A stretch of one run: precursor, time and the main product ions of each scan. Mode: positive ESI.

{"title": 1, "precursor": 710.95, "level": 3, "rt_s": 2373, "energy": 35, "ions": {"298.2976": 33, "413.2689": 49, "599.3019": 46, "606.1273": 40, "606.9062": 45, "611.9820": 70, "635.3962": 183, "637.1221": 49, "644.9869": 63, "649.3031": 111, "654.1640": 48, "668.2445": 62, "673.2021": 49, "678.0138": 104, "681.2142": 111, "682.5944": 37, "687.2302": 999, "694.3139": 145, "695.3729": 76, "697.5278": 35, "699.3145": 40, "701.3889": 85}}

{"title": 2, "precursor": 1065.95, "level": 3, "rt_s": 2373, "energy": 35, "ions": {"707.3013": 51, "725.5466": 156, "726.5433": 120, "745.3495": 45, "824.6143": 87, "850.9263": 466, "859.5767": 999, "860.2048": 258, "873.9971": 60, "891.5068": 98, "899.0720": 48, "903.0201": 48, "907.6907": 95, "917.0699": 267, "962.3881": 74, "964.5580": 73, "973.3781": 132, "974.0322": 52, "978.4886": 50, "992.5195": 60, "999.6976": 52, "1000.6448": 74, "1008.4180": 81, "1009.2197": 107, "1039.2466": 59, "1040.7244": 56, "1041.8097": 48, "1047.8933": 264}}

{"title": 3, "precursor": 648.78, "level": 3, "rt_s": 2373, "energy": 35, "ions": {"229.0734": 35, "477.8404": 73, "491.9326": 72, "534.5865": 247, "591.1810": 999, "592.1104": 57, "628.5358": 67, "639.8648": 369, "640.5464": 65}}

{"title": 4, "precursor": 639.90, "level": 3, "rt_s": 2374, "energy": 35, "ions": {"477.8052": 39, "478.4699": 57, "591.2191": 999, "628.5898": 48, "631.0599": 51}}

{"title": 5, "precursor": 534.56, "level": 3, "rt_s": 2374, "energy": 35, "ions": {"288.4011": 38, "387.3733": 47, "440.6179": 54, "443.3588": 34, "478.1165": 54, "482.7346": 38, "491.8611": 999, "492.4752": 427, "500.2742": 65, "510.8393": 47, "525.8577": 140}}

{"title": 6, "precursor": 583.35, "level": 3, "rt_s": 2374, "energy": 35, "ions": {"534.4382": 999, "535.0601": 315}}

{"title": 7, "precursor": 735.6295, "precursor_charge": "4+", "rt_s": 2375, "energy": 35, "ions": {"405.9163": 189, "527.3854": 134, "642.4130": 57, "681.3724": 32, "687.3109": 191, "704.9197": 45, "710.9365": 999, "713.6852": 34, "766.9433": 74, "805.1880": 108, "810.4965": 489, "811.5745": 90, "881.5895": 34, "908.6719": 106, "919.4507": 108, "953.0690": 64, "973.7081": 66, "1030.2721": 123, "1065.7549": 696, "1149.8025": 127, "1922.0231": 38, "1962.9213": 57, "1971.1740": 32, "1977.1127": 44, "1984.0597": 47, "1996.3079": 50, "1998.1556": 75, "1999.0643": 41}}

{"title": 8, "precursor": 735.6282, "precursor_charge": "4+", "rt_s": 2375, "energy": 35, "ions": {"405.7914": 151, "406.4159": 42, "527.4412": 114, "642.4897": 57, "687.1868": 155, "701.7951": 39, "710.9765": 999, "712.4249": 36, "713.4388": 53, "766.9698": 79, "805.3293": 117, "810.4745": 458, "811.5856": 112, "908.7703": 121, "919.3602": 70, "953.1506": 37, "974.0683": 44, "1030.4258": 128, "1065.5941": 274, "1066.2719": 415, "1149.8049": 91, "1207.4408": 62, "1912.9171": 42, "1938.0709": 103, "1955.5951": 52, "1976.4427": 64, "1986.9728": 36, "1991.3768": 34}}

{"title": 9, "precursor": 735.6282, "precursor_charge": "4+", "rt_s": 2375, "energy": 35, "ions": {"405.7512": 154, "527.4698": 140, "642.4230": 63, "687.2210": 163, "710.8188": 999, "766.8367": 89, "805.2198": 118, "810.4628": 581, "859.5938": 34, "896.0446": 41, "908.6390": 175, "917.2349": 44, "919.3132": 83, "973.6025": 82, "1030.0988": 120, "1065.7061": 713, "1149.6179": 87, "1207.3779": 60, "1913.7137": 35, "1947.2677": 40, "1958.4260": 84, "1961.5455": 61, "1963.7426": 49, "1975.5724": 43, "1983.1150": 84, "1990.7108": 38, "1997.3845": 380, "1998.4047": 187}}

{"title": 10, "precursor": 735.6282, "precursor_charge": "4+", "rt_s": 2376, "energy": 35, "ions": {"405.8791": 206, "527.4299": 134, "642.4262": 69, "687.4177": 149, "701.7831": 39, "711.0173": 999, "711.9550": 35, "767.0632": 98, "805.4719": 121, "810.5031": 469, "811.5247": 151, "881.8557": 39, "908.9445": 116, "919.4817": 50, "953.2558": 57, "973.7740": 38, "1030.3656": 116, "1031.3441": 37, "1065.6257": 310, "1066.2490": 479, "1149.9054": 92, "1150.6503": 35, "1207.4402": 65, "1904.5302": 55, "1920.6979": 38, "1955.5251": 34, "1957.7638": 34, "1992.0145": 45}}

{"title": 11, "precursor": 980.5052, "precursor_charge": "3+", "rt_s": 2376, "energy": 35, "ions": {"527.3882": 464, "528.5092": 79, "810.4960": 139, "837.6311": 46, "843.5658": 199, "859.8966": 104, "908.8789": 63, "919.5156": 46, "953.7814": 34, "1001.3564": 181, "1035.5624": 72, "1036.5684": 33, "1065.8502": 139, "1149.8903": 63, "1198.5133": 53, "1207.4453": 999, "1208.2207": 162, "1264.2941": 100, "1265.0361": 94, "1321.9586": 59, "1378.5441": 40, "1405.7251": 47, "1881.0330": 35, "1900.7091": 49, "1942.8240": 32, "1976.3378": 46, "1983.7072": 92, "1995.9880": 131}}

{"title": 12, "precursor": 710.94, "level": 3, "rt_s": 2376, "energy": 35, "ions": {"226.0116": 36, "413.4682": 67, "576.3527": 36, "584.9665": 125, "611.8116": 94, "635.0557": 85, "635.9769": 54, "654.1870": 39, "667.9911": 87, "673.2726": 366, "681.2260": 138, "687.1450": 999, "687.8555": 191, "688.8107": 54, "691.7501": 52, "693.0211": 47, "694.4180": 137, "695.5854": 110, "696.2212": 31, "699.0764": 67}}

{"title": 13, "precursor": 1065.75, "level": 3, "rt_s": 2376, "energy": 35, "ions": {"652.5624": 101, "725.4177": 245, "749.8648": 116, "757.9778": 105, "772.2913": 77, "799.5568": 107, "829.0004": 95, "850.6595": 133, "852.6836": 83, "859.4883": 999, "860.1290": 365, "868.5723": 72, "886.1113": 166, "891.4592": 115, "892.4114": 73, "895.0674": 207, "908.0348": 209, "909.7786": 73, "917.1559": 142, "938.6575": 71, "962.4614": 204, "973.6309": 163, "990.7417": 81, "996.1675": 80, "999.1578": 75, "1047.9401": 317, "1051.0536": 73, "1051.7369": 156}}

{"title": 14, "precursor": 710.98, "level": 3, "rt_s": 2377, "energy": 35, "ions": {"315.2977": 35, "410.1747": 33, "447.3891": 51, "508.3475": 38, "524.3969": 92, "591.2813": 54, "596.9957": 44, "619.6071": 30, "625.7960": 56, "634.6288": 65, "635.7715": 57, "638.5311": 44, "643.4085": 127, "649.9171": 38, "654.3100": 86, "668.0965": 108, "673.4220": 263, "681.2554": 178, "682.3865": 46, "685.5597": 48, "687.2328": 999, "688.2361": 155, "690.4008": 68, "691.2141": 35, "694.5625": 96, "695.7725": 109, "698.6915": 34}}

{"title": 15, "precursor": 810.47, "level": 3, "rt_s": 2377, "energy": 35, "ions": {"527.4492": 999}}

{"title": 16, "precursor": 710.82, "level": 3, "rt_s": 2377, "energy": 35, "ions": {"257.0971": 159, "372.2652": 56, "386.2760": 32, "410.1998": 112, "523.4080": 49, "540.5370": 36, "572.4737": 55, "635.5165": 146, "646.9875": 77, "663.9317": 55, "668.4498": 53, "671.7842": 33, "673.1496": 66, "674.5312": 84, "682.5696": 45, "687.1935": 999, "687.9887": 55, "689.5977": 32, "694.3419": 74, "699.5372": 84}}

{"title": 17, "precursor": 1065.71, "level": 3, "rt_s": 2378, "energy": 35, "ions": {"413.4187": 70, "479.2881": 70, "645.1942": 82, "656.5692": 63, "710.5659": 59, "725.5132": 205, "734.4662": 65, "767.5688": 168, "777.5463": 193, "786.3633": 70, "847.5931": 86, "850.4078": 142, "859.5752": 999, "891.5505": 148, "903.6875": 100, "908.4602": 116, "911.6200": 81, "917.0354": 379, "937.5284": 108, "942.5769": 174, "943.8230": 71, "951.5854": 88, "959.6545": 137, "973.5465": 299, "992.5146": 94, "1009.2737": 162, "1022.8848": 75, "1047.5686": 151}}

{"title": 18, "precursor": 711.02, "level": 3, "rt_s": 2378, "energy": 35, "ions": {"253.2547": 54, "340.3351": 34, "413.3113": 62, "429.3974": 39, "520.8681": 39, "584.7675": 56, "602.8218": 33, "608.3452": 48, "635.1347": 98, "637.3770": 49, "651.9455": 33, "654.1068": 88, "655.1334": 46, "668.1886": 129, "672.0127": 45, "673.2938": 283, "677.8373": 71, "681.0779": 231, "687.2194": 999, "687.9134": 160, "688.6749": 126, "689.7513": 48, "690.6259": 65, "694.2109": 149, "695.0770": 138, "695.8697": 40}}

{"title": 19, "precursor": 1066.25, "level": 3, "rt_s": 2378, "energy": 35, "ions": {"395.5936": 60, "402.1155": 53, "413.3852": 72, "511.5189": 140, "597.4833": 59, "725.5573": 286, "744.4721": 131, "768.2436": 77, "841.8127": 57, "850.7007": 206, "859.7356": 999, "884.5930": 79, "891.4768": 62, "895.5792": 216, "907.9434": 159, "916.1438": 62, "917.5070": 306, "942.4249": 56, "943.1201": 99, "951.0710": 58, "962.5580": 74, "964.8508": 67, "974.5721": 99, "999.2820": 169, "1008.5759": 135, "1047.5042": 172, "1048.4199": 78, "1051.7029": 259}}

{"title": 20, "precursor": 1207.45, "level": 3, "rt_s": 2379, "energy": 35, "ions": {"407.4694": 98, "451.2247": 126, "465.3589": 97, "505.5332": 130, "655.2595": 112, "689.6264": 87, "835.6591": 89, "911.4498": 87, "987.2572": 149, "992.2518": 452, "1001.0787": 999, "1001.9421": 251, "1008.8269": 93, "1016.2052": 105, "1037.9587": 106, "1048.4465": 513, "1056.8693": 141, "1058.8774": 236, "1089.1593": 388, "1090.6619": 133, "1094.7875": 158, "1108.8146": 143, "1114.5356": 293, "1123.3842": 143, "1131.7679": 112, "1134.0992": 137, "1150.4260": 122, "1193.7279": 201}}

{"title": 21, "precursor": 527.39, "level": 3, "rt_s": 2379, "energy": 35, "ions": {"214.0905": 32, "254.3564": 30, "266.1326": 42, "269.1953": 144, "283.1943": 186, "293.3290": 146, "294.2972": 132, "311.2529": 999, "312.2599": 127, "373.2448": 66, "408.3283": 162, "426.2995": 240, "427.4512": 62, "430.2786": 100, "442.3897": 31, "465.4404": 433, "475.4290": 96, "483.4556": 252, "491.4256": 64, "509.3104": 351}}

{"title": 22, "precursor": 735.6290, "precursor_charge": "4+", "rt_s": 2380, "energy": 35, "ions": {"405.7535": 200, "406.4316": 32, "527.5121": 129, "642.4630": 62, "687.2309": 198, "701.6689": 32, "710.9493": 999, "766.8494": 82, "805.2366": 94, "810.5082": 510, "811.6010": 74, "859.5515": 30, "896.2626": 31, "908.8105": 124, "919.3225": 80, "953.2335": 47, "973.6127": 67, "1030.2666": 101, "1065.7887": 751, "1149.7316": 107, "1945.7292": 46, "1949.0865": 34, "1982.6920": 63}}

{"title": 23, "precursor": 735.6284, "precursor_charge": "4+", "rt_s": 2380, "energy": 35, "ions": {"405.7690": 190, "406.4615": 39, "527.4423": 122, "528.4904": 32, "642.3848": 68, "687.3549": 165, "701.6870": 47, "710.9878": 999, "712.6714": 33, "767.0349": 98, "805.3799": 130, "810.5390": 449, "811.5297": 109, "908.8776": 138, "919.3776": 87, "953.2720": 56, "973.8643": 45, "1030.3478": 125, "1065.8492": 718, "1066.7004": 92, "1149.7585": 110, "1207.4946": 64, "1823.7864": 38, "1888.5101": 46, "1951.5482": 233, "1957.7340": 37, "1963.7687": 38, "1993.0096": 55}}

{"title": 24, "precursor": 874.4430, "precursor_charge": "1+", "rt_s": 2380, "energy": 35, "ions": {"315.2280": 36, "425.4924": 50, "426.1639": 179, "443.2369": 84, "497.1793": 70, "524.5110": 151, "525.3765": 468, "527.3871": 42, "542.4091": 203, "560.4649": 59, "611.2000": 48, "638.2154": 651, "655.4405": 557, "707.3857": 74, "724.3768": 188, "725.3612": 364, "742.4059": 542, "838.4698": 40, "839.4135": 210, "856.5181": 999, "857.4134": 174}}

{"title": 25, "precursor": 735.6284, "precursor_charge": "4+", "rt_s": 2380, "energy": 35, "ions": {"405.8112": 174, "527.4324": 140, "687.0709": 146, "701.4813": 65, "710.8203": 732, "766.8008": 76, "805.1382": 175, "810.5048": 618, "908.6153": 159, "919.5264": 55, "1030.0706": 106, "1065.6002": 693, "1066.3304": 132, "1149.6289": 93, "1895.9188": 82, "1928.7629": 58, "1952.2426": 73, "1960.7371": 63, "1962.8909": 212, "1965.6921": 137, "1967.3832": 101, "1980.5148": 154, "1984.4128": 90, "1991.2474": 999, "1992.1366": 272, "1993.7717": 241, "1998.3597": 56, "1999.5660": 85}}

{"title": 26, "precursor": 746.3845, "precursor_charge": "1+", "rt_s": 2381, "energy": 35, "ions": {"220.2321": 36, "298.2016": 93, "300.2468": 52, "315.2299": 453, "341.3165": 91, "397.3279": 63, "402.2034": 40, "414.2277": 854, "428.2150": 60, "432.2654": 333, "482.2698": 58, "483.1992": 194, "499.3330": 195, "501.3026": 174, "510.3054": 67, "527.3492": 735, "569.4232": 48, "578.7470": 31, "579.3865": 138, "586.2462": 99, "596.2702": 399, "597.3655": 187, "614.3851": 999, "710.5157": 47, "711.4243": 160, "712.4738": 75, "728.3732": 381, "729.3855": 639}}

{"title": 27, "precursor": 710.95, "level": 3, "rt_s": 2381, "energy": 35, "ions": {"413.3715": 44, "497.3380": 47, "568.0499": 30, "601.4935": 53, "619.7515": 99, "634.8851": 242, "635.8415": 126, "637.6829": 186, "649.4905": 164, "653.8045": 32, "655.8927": 69, "668.1129": 163, "671.7161": 50, "672.9977": 139, "681.3977": 49, "687.1804": 999, "688.3329": 84, "695.5776": 39}}

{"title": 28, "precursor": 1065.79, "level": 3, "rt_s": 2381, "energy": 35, "ions": {"550.3336": 171, "725.4717": 232, "734.1952": 126, "744.4357": 154, "809.5564": 185, "811.0135": 134, "843.8303": 173, "850.7208": 614, "859.5317": 999, "860.3754": 253, "886.1937": 234, "893.7112": 117, "898.9713": 206, "900.5081": 101, "917.1335": 698, "937.7416": 152, "943.3684": 171, "945.2660": 153, "962.7462": 159, "963.8458": 97, "991.1600": 114, "993.1162": 151, "997.2158": 104, "1007.5652": 117, "1017.7720": 108, "1027.9580": 143, "1034.3923": 160, "1047.8059": 539}}

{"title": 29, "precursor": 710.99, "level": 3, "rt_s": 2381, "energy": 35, "ions": {"386.3393": 41, "524.5005": 34, "576.0220": 63, "584.9686": 35, "625.8607": 37, "635.4539": 86, "637.3979": 151, "643.5627": 41, "654.4205": 30, "673.1387": 82, "677.7673": 42, "678.6268": 42, "681.2202": 197, "687.3133": 999, "688.3155": 62, "689.3369": 47, "693.6661": 41, "694.3975": 140, "695.6248": 77, "696.3240": 50}}

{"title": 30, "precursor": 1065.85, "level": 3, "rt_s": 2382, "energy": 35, "ions": {"646.8864": 40, "690.5796": 51, "707.3619": 183, "708.4409": 41, "725.5482": 299, "726.5039": 43, "803.0854": 100, "806.6377": 73, "835.6459": 35, "850.8594": 277, "859.6520": 999, "860.3662": 41, "870.3788": 37, "886.7217": 48, "891.6749": 169, "896.5546": 43, "899.4781": 89, "906.4635": 34, "908.2843": 95, "917.4387": 76, "962.5776": 189, "973.8711": 124, "999.0859": 32, "1000.6276": 115, "1008.3745": 79, "1022.2935": 103, "1041.6328": 45, "1047.8669": 223}}

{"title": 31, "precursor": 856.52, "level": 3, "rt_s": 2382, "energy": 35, "ions": {"297.2509": 59, "425.2579": 86, "524.3203": 254, "542.3509": 40, "609.3167": 45, "611.5563": 35, "637.4420": 283, "696.5829": 31, "706.4496": 220, "724.4794": 223, "742.4229": 49, "821.3839": 81, "838.5487": 147, "839.4993": 999}}

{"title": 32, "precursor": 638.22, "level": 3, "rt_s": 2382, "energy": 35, "ions": {"426.2126": 48, "497.2343": 67, "525.1530": 999, "593.3266": 30}}

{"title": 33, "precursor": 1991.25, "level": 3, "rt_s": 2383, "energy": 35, "ions": {"1804.9927": 33, "1856.2664": 122, "1892.6506": 82, "1899.6479": 48, "1908.4373": 54, "1909.2405": 34, "1924.6614": 97, "1926.9021": 41, "1933.9514": 72, "1935.3518": 38, "1936.8721": 65, "1942.5569": 47, "1945.3076": 60, "1950.8035": 825, "1952.2532": 58, "1953.3162": 599, "1956.8560": 78, "1961.2253": 250, "1964.9763": 223, "1965.7219": 146, "1970.5400": 47, "1971.3552": 78, "1978.8406": 102, "1980.3132": 79, "1981.6243": 79, "1985.4900": 64, "1988.3992": 999, "1989.6370": 37}}

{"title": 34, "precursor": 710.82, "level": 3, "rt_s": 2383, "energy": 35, "ions": {"368.0854": 138, "386.3427": 228, "403.9033": 200, "417.7379": 87, "510.5153": 51, "540.9706": 115, "619.7755": 309, "620.5339": 124, "626.1185": 115, "635.4601": 430, "649.3646": 747, "654.7546": 161, "673.0119": 476, "681.1677": 156, "682.8613": 354, "687.1822": 999, "687.9200": 285, "694.0176": 92}}

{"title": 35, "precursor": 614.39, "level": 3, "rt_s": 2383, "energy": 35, "ions": {"246.0409": 66, "274.1494": 117, "298.0778": 103, "300.2648": 35, "315.1965": 122, "341.4984": 30, "367.1625": 32, "384.3692": 114, "392.3671": 60, "402.2316": 125, "411.3125": 38, "414.3629": 47, "468.2059": 131, "470.5386": 59, "480.3729": 49, "483.1781": 249, "484.5850": 41, "501.0964": 273, "515.4319": 74, "551.3237": 45, "552.0795": 46, "569.3259": 48, "578.9980": 354, "579.7799": 58, "586.4099": 172, "596.3744": 999, "597.3907": 338}}

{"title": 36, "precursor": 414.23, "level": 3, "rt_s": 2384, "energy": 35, "ions": {"202.2432": 34, "250.9979": 48, "267.2372": 63, "268.2711": 69, "298.1936": 36, "315.1810": 999, "317.4995": 34, "368.4852": 56, "379.8823": 54, "397.2754": 313}}

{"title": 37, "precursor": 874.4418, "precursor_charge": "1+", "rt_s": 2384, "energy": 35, "ions": {"298.1049": 46, "315.2101": 41, "426.0278": 254, "443.2460": 107, "497.2440": 53, "524.5648": 165, "525.2602": 556, "527.2424": 41, "542.2601": 154, "560.3850": 83, "611.2143": 50, "621.3359": 31, "638.1660": 655, "655.3448": 676, "707.5084": 92, "724.4197": 192, "725.3764": 369, "742.4765": 602, "838.3983": 60, "839.5027": 192, "856.4750": 999, "857.4728": 230}}

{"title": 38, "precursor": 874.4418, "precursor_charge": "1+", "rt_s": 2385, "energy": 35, "ions": {"315.1816": 55, "426.2032": 193, "443.2922": 107, "497.2934": 66, "524.7067": 247, "525.3365": 684, "526.2426": 229, "542.2881": 264, "543.3303": 55, "560.3831": 85, "611.2855": 64, "627.4025": 55, "638.2055": 809, "639.3088": 243, "655.3690": 683, "656.4450": 260, "707.1954": 110, "708.2853": 80, "724.5589": 260, "725.4420": 460, "726.3490": 194, "742.3723": 646, "743.4054": 230, "839.4666": 226, "840.5126": 90, "856.4418": 999, "857.4714": 739, "858.5247": 88}}

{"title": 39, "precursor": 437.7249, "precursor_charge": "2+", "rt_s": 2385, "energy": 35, "ions": {"203.1169": 63, "220.0590": 283, "333.2367": 104, "419.9000": 251, "428.7721": 729, "542.3320": 238, "638.2540": 34, "655.4373": 999, "724.3570": 66, "725.4456": 31, "742.3875": 588}}

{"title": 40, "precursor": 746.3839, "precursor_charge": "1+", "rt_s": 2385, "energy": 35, "ions": {"220.2353": 34, "298.0703": 90, "315.1385": 423, "397.2404": 81, "414.2244": 862, "428.1653": 82, "432.3492": 347, "483.2405": 288, "486.3010": 46, "499.2339": 119, "501.3071": 133, "509.2002": 34, "510.3190": 76, "527.2888": 868, "569.2842": 54, "579.4048": 141, "586.4444": 115, "596.2992": 392, "597.4258": 119, "598.4107": 41, "601.9241": 31, "614.3431": 999, "700.2466": 35, "710.6822": 32, "711.4504": 107, "712.5322": 132, "728.3809": 388, "729.4680": 789}}

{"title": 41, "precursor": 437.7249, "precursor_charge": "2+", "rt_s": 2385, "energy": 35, "ions": {"132.9846": 46, "203.0675": 50, "220.0325": 264, "328.3159": 33, "333.2143": 112, "419.8143": 116, "420.5308": 144, "428.9479": 999, "542.2404": 186, "543.3237": 38, "638.4061": 36, "655.3791": 938, "656.3748": 196, "724.3499": 44, "725.4631": 31, "742.3923": 610, "743.5106": 139}}

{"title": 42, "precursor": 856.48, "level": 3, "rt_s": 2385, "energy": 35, "ions": {"297.2556": 39, "425.3652": 122, "524.3705": 231, "609.6432": 42, "637.4043": 340, "706.4352": 273, "724.4399": 219, "742.6462": 70, "821.5145": 82, "838.5010": 145, "839.5617": 999}}

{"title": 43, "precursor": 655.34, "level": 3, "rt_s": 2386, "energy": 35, "ions": {"297.2759": 38, "298.1363": 79, "315.2245": 109, "323.1288": 56, "341.2579": 152, "411.2369": 31, "414.3594": 159, "425.4424": 68, "426.2137": 51, "443.1273": 245, "451.3473": 81, "469.2944": 65, "482.3398": 104, "499.3298": 173, "508.0713": 33, "510.2825": 83, "524.9541": 101, "527.3132": 485, "556.4577": 79, "593.6863": 60, "610.1273": 50, "620.4916": 198, "621.3060": 241, "627.4208": 104, "637.4232": 276, "638.4435": 999}}

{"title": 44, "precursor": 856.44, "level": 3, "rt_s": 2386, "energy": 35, "ions": {"297.1439": 68, "425.2562": 201, "496.4883": 72, "524.3859": 199, "542.1734": 30, "609.4807": 39, "637.3322": 284, "706.4205": 246, "724.4883": 202, "742.4258": 66, "821.2298": 50, "838.7076": 257, "839.5801": 999}}

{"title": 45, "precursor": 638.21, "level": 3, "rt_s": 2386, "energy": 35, "ions": {"426.2935": 55, "497.0988": 62, "508.1467": 32, "525.2624": 999, "593.4091": 32, "621.4828": 32}}

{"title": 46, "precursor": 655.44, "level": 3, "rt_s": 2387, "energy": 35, "ions": {"298.0951": 51, "315.2480": 143, "341.2607": 115, "414.2100": 178, "425.3344": 123, "426.2218": 53, "443.4620": 48, "452.0458": 38, "499.3939": 105, "508.2392": 87, "525.1597": 159, "527.2806": 438, "542.2039": 52, "544.4950": 59, "555.5677": 47, "567.1994": 33, "593.2756": 94, "610.4810": 53, "621.1623": 302, "627.5895": 105, "637.5823": 315, "638.3928": 999}}

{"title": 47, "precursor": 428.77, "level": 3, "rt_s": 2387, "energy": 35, "ions": {"298.0970": 72, "315.2361": 33, "411.5852": 96, "414.3183": 76, "419.8936": 999}}

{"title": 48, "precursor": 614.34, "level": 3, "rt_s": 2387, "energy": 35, "ions": {"274.3124": 165, "297.9973": 34, "300.1755": 33, "315.1049": 117, "367.1456": 57, "384.4161": 167, "402.2514": 303, "414.0994": 101, "434.0430": 87, "466.2098": 297, "468.3969": 131, "482.7305": 71, "483.3818": 74, "486.5159": 46, "497.3379": 59, "501.2197": 231, "514.2381": 45, "515.3187": 50, "534.0452": 36, "569.5740": 187, "579.2941": 475, "586.2126": 179, "596.5294": 999, "597.4095": 574, "598.0451": 85}}

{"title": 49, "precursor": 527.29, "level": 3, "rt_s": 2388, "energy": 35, "ions": {"200.0887": 53, "210.1566": 259, "298.2440": 274, "313.0939": 80, "315.1450": 999, "317.1841": 216, "323.0375": 216, "341.0441": 198, "414.2442": 153, "427.1190": 71, "428.4155": 387, "465.5796": 33, "483.5889": 222, "492.7386": 73, "499.1641": 816, "509.5300": 340, "510.3705": 349}}

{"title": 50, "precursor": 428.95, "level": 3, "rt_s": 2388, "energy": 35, "ions": {"298.1335": 55, "411.9018": 158, "414.4114": 59, "420.0322": 999, "420.8311": 34}}

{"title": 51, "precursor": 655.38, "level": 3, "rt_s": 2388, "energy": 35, "ions": {"213.1155": 83, "295.9945": 47, "298.2665": 111, "315.1386": 346, "341.2274": 287, "414.2232": 145, "425.6220": 147, "426.3661": 46, "443.2333": 220, "452.2949": 50, "456.4873": 66, "499.3616": 93, "508.2076": 118, "525.2899": 258, "526.8334": 207, "527.4378": 386, "542.4099": 90, "544.2507": 121, "555.5485": 40, "556.1544": 75, "609.5042": 67, "610.3460": 75, "611.7449": 94, "620.5247": 155, "621.3973": 344, "627.3901": 213, "637.2693": 320, "638.4615": 999}}

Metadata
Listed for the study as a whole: food metagenome, blank sample
Acquired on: LTQ-FT (Thermo Fisher Scientific)
Run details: food: Yogurt; organism: food metagenome
Dataset: Untargeted metabolome analysis of foods using LC-MS (1)
